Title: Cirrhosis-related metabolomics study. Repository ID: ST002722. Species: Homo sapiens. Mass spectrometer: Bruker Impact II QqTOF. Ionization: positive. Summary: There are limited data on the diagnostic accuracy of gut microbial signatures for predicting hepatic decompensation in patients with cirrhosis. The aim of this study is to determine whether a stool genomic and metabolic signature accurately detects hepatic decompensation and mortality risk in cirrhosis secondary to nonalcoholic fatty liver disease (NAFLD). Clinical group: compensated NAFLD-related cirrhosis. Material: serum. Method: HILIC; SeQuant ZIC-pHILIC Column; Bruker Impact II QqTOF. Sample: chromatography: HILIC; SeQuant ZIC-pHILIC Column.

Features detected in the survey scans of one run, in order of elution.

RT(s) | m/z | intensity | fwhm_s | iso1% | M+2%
38 | 166.103 | 6.2e2 | 25 | - | -
38 | 226.187 | 4.5e2 | 20 | - | -
40 | 136.067 | 8.1e2 | 50 | - | -
40 | 420.339 | 7.4e2 | 6 | - | -
40 | 172.139 | 5.0e2 | 8 | - | -
41 | 102.132 | 5.1e2 | 8 | - | -
41 | 368.073 | 4.7e2 | 5 | - | -
41 | 123.087 | 4.5e2 | 12 | - | -
42 | 171.143 | 7.2e2 | 8 | - | -
42 | 340.043 | 5.6e2 | 25 | - | -
43 | 159.070 | 7.7e2 | 41 | - | -
43 | 561.320 | 5.4e2 | 15 | - | -
43 | 147.118 | 5.3e2 | 12 | - | -
46 | 376.349 | 8.0e2 | 41 | - | -
46 | 115.091 | 5.6e2 | 8 | - | -
46 | 419.324 | 5.3e2 | 5 | - | -
46 | 146.086 | 6.3e2 | 33 | - | -
46 | 723.950 | 3.9e2 | 10 | - | -
47 | 168.080 | 6.1e2 | 9 | - | -
47 | 229.205 | 4.8e2 | 10 | - | -
47 | 73.068 | 6.4e2 | 15 | - | -
49 | 163.080 | 4.9e2 | 5 | - | -
49 | 344.230 | 4.0e2 | 5 | - | -
51 | 168.075 | 6.2e2 | 6 | - | -
51 | 426.218 | 4.9e2 | 12 | - | -
51 | 311.206 | 1.0e3 | 6 | - | -
51 | 109.080 | 5.1e2 | 36 | - | -
53 | 126.060 | 6.7e2 | 36 | - | -
53 | 107.074 | 5.9e2 | 10 | - | -
53 | 682.493 | 4.8e2 | 17 | - | -
55 | 305.192 | 7.0e2 | 21 | - | -
55 | 388.262 | 5.7e2 | 21 | - | -
56 | 345.213 | 5.9e2 | 22 | - | -
56 | 119.093 | 5.9e2 | 12 | - | -
56 | 360.326 | 5.5e2 | 6 | - | -
57 | 163.139 | 7.1e2 | 24 | - | -
57 | 391.293 | 4.9e2 | 17 | - | -
57 | 181.077 | 4.9e2 | 6 | - | -
58 | 240.060 | 6.4e2 | 27 | - | -
59 | 153.071 | 6.9e2 | 21 | - | -
